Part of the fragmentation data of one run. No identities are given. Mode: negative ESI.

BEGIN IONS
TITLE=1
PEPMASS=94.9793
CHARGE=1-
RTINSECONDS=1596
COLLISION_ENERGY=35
76.9687 100
94.9793 89
END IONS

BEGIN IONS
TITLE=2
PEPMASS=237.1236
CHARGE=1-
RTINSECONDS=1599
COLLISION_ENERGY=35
62.9541 1
71.9897 1
120.0589 1
193.1334 13
237.1239 100
END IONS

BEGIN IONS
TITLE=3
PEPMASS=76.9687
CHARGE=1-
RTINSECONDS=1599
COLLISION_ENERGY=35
59.9659 1
76.9686 100
END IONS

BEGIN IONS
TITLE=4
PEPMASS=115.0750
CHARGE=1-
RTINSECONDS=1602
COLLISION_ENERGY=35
71.0125 31
71.0488 14
115.0751 100
END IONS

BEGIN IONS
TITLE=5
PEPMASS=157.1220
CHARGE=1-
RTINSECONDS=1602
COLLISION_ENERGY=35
66.8878 2
113.0593 13
129.0551 3
130.0393 4
145.1923 2
157.1222 100
END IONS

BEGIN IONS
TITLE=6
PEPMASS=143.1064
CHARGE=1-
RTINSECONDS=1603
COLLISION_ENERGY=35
99.0438 16
100.9244 8
114.1259 3
125.0605 4
143.1064 100
END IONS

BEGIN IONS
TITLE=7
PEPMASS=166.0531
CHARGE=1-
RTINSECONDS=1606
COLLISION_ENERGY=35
79.9559 34
80.9637 3
166.0531 100
END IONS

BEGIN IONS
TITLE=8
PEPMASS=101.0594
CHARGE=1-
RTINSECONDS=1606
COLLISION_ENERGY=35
56.9943 1
58.9928 1
101.0594 100
END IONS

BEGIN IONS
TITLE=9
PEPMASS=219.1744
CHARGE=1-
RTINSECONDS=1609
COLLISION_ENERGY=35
219.1139 2
219.1745 100
END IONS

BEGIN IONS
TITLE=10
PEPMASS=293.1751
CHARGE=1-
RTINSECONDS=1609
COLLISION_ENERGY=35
70.9229 5
71.0124 6
75.0229 5
106.0653 4
132.1134 4
151.0750 6
192.1149 8
193.1584 17
220.1461 61
221.1540 100
235.1324 7
236.1047 93
243.8471 5
END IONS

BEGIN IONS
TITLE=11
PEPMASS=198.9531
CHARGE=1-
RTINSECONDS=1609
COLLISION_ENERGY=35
97.9104 5
111.0801 8
128.9957 17
180.9423 23
182.0041 6
189.0657 6
198.9531 100
END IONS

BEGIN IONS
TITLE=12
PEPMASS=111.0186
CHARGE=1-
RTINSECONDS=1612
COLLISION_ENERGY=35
75.0598 12
111.0186 100
END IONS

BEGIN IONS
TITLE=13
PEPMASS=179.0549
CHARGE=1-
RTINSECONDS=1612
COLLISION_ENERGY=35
50.9221 30
58.9638 35
68.8995 35
85.1147 43
87.0073 64
90.0206 42
107.0758 40
142.9696 54
161.0441 57
179.0550 100
END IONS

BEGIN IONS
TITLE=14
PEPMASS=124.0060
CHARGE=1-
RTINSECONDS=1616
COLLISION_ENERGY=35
79.9559 34
82.0286 16
82.0401 16
124.0060 100
END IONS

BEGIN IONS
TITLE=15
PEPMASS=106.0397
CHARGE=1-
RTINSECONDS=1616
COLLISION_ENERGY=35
52.0274 2
64.0180 9
65.0132 10
106.0397 100
END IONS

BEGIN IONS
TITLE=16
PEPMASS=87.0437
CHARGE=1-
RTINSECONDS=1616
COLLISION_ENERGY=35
50.7772 4
51.1903 5
51.2083 5
53.6792 4
60.5487 5
67.4020 5
76.6113 7
79.3557 6
87.0437 100
END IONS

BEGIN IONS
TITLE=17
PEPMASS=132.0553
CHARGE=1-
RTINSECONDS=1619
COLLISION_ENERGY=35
65.0129 7
68.9943 9
91.0287 9
106.0394 9
115.9193 100
END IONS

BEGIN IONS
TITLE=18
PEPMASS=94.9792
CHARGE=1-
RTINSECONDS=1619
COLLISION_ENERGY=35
76.9686 100
94.9792 88
END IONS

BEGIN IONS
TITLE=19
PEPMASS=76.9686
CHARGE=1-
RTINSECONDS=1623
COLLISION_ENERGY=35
59.9658 1
76.9686 100
END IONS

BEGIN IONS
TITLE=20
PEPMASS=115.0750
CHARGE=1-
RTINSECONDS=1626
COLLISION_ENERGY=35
56.9269 5
71.0125 23
71.0488 16
97.9305 5
106.8982 5
115.0751 100
END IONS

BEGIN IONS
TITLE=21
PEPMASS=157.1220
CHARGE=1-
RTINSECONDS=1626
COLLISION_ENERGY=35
64.0013 2
113.0595 12
113.0958 3
129.9495 2
130.0394 4
134.9723 2
157.1221 100
END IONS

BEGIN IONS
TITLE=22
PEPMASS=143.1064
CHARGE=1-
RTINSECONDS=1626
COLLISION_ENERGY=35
65.9915 3
73.0282 3
99.0439 18
101.0704 3
143.1064 100
END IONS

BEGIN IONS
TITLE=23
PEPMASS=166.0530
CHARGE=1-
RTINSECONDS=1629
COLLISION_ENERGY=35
79.9559 36
80.9638 3
166.0530 100
END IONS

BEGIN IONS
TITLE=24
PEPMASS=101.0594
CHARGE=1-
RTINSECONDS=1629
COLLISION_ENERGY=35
56.9943 2
59.0804 1
101.0594 100
END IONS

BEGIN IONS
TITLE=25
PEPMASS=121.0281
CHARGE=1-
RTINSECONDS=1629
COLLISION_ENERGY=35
79.9559 29
93.0332 36
94.9916 20
108.9485 8
121.0282 100
END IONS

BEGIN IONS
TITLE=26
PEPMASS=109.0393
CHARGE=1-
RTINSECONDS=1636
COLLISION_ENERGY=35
54.8593 87
83.8884 100
END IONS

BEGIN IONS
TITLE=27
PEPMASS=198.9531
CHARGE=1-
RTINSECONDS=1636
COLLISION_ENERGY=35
58.0273 6
61.9024 7
68.9946 6
79.8835 6
128.8770 6
128.9952 11
180.9424 36
198.9533 100
END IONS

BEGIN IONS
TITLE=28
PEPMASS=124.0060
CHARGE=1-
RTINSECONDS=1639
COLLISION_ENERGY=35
79.9561 50
124.0059 100
END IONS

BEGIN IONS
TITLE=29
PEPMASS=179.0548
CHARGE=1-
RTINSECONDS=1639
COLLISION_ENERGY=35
65.0097 70
87.0076 100
129.9357 71
138.8782 72
END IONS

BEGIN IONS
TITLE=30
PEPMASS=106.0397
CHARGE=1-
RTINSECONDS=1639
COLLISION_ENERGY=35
55.0691 2
64.0178 10
65.0132 16
79.9382 2
106.0397 100
END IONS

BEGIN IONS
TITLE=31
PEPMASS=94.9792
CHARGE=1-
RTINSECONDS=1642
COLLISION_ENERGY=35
76.9686 100
94.9792 87
END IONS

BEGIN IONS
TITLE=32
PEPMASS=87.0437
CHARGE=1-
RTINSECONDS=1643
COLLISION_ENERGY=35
65.9078 5
77.9609 5
87.0438 100
END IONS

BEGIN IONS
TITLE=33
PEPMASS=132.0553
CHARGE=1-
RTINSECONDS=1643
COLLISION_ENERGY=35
65.0134 6
82.3333 6
91.0290 8
115.9194 100
116.6803 7
END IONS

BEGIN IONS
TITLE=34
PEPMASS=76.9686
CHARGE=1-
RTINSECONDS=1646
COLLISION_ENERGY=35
59.9659 1
76.9686 100
END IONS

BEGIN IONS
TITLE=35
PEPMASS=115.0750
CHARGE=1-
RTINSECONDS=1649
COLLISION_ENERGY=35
71.0124 35
71.0486 25
115.0750 100
END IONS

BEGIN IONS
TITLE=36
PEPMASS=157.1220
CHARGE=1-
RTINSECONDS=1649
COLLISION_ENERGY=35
95.0490 2
108.8892 2
113.0595 12
130.0398 4
134.9717 3
157.1221 100
END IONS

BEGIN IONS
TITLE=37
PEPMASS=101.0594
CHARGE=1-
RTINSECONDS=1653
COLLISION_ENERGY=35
56.9944 2
60.9917 1
73.8783 1
74.0447 1
101.0594 100
END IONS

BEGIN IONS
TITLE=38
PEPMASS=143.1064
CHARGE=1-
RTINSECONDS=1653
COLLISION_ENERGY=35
78.9986 3
99.0439 16
99.0800 4
100.9247 9
143.1063 100
END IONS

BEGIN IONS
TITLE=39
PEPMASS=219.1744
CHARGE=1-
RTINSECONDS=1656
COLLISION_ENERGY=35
214.2129 1
219.1744 100
END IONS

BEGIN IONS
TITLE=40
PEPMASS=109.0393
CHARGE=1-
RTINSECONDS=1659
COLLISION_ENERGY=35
52.9134 91
71.9921 100
76.2544 98
END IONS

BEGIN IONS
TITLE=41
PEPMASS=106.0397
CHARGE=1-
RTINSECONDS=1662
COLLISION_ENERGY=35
51.0690 1
64.0178 7
65.0131 11
106.0397 100
END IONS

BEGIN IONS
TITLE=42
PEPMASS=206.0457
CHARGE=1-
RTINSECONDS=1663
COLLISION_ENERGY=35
166.0531 100
END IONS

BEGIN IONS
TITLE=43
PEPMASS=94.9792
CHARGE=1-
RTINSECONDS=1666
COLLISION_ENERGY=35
76.9686 100
94.9792 90
END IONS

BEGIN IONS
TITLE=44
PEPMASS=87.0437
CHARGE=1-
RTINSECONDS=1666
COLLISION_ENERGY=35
52.8658 4
60.8635 4
63.7327 4
78.9672 4
87.0437 100
END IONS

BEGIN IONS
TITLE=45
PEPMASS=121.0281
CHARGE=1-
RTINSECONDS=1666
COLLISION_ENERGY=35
57.0219 6
79.9561 26
84.9418 6
93.0331 34
94.9919 11
121.0282 100
END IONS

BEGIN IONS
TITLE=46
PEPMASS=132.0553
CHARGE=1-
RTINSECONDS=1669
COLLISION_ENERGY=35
65.0128 6
65.4943 4
68.9942 5
82.6938 5
91.1841 6
93.3798 5
115.9192 100
END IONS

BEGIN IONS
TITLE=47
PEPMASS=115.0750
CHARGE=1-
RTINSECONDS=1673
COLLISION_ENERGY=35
71.0125 26
71.0488 18
75.9888 5
115.0750 100
END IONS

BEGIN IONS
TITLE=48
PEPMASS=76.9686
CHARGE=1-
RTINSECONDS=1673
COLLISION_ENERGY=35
59.9659 1
76.9687 100
END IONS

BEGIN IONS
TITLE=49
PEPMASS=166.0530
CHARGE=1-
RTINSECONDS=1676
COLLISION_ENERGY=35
79.9559 35
80.9637 3
166.0530 100
END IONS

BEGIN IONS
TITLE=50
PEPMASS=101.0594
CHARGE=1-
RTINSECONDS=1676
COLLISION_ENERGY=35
56.9944 2
76.9138 1
101.0594 100
END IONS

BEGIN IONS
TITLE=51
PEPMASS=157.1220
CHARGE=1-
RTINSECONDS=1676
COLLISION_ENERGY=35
63.0445 2
65.0525 2
79.0280 2
80.0969 2
85.9999 2
90.0386 2
113.0590 12
134.9724 3
157.1221 100
END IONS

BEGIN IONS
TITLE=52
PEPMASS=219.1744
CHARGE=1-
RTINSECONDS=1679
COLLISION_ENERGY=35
116.0602 1
219.1745 100
END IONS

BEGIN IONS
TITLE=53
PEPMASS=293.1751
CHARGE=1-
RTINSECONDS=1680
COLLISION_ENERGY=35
71.0124 4
106.8620 5
192.1134 5
193.1587 9
207.1381 6
220.1254 7
220.1460 62
221.1539 100
236.1047 89
END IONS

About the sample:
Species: Mus musculus
Instrument: Thermo Q Exactive Orbitrap
Study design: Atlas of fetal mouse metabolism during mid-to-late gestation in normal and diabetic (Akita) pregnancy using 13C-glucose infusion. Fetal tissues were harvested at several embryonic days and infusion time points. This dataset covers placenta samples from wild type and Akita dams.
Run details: genotype: wild type; method: HILIC, polarity switching, 13C-glucose tracing; material: placenta; chromatography: HILIC; SeQuant ZIC-HILIC (150 x 2.1mm,5um)
Data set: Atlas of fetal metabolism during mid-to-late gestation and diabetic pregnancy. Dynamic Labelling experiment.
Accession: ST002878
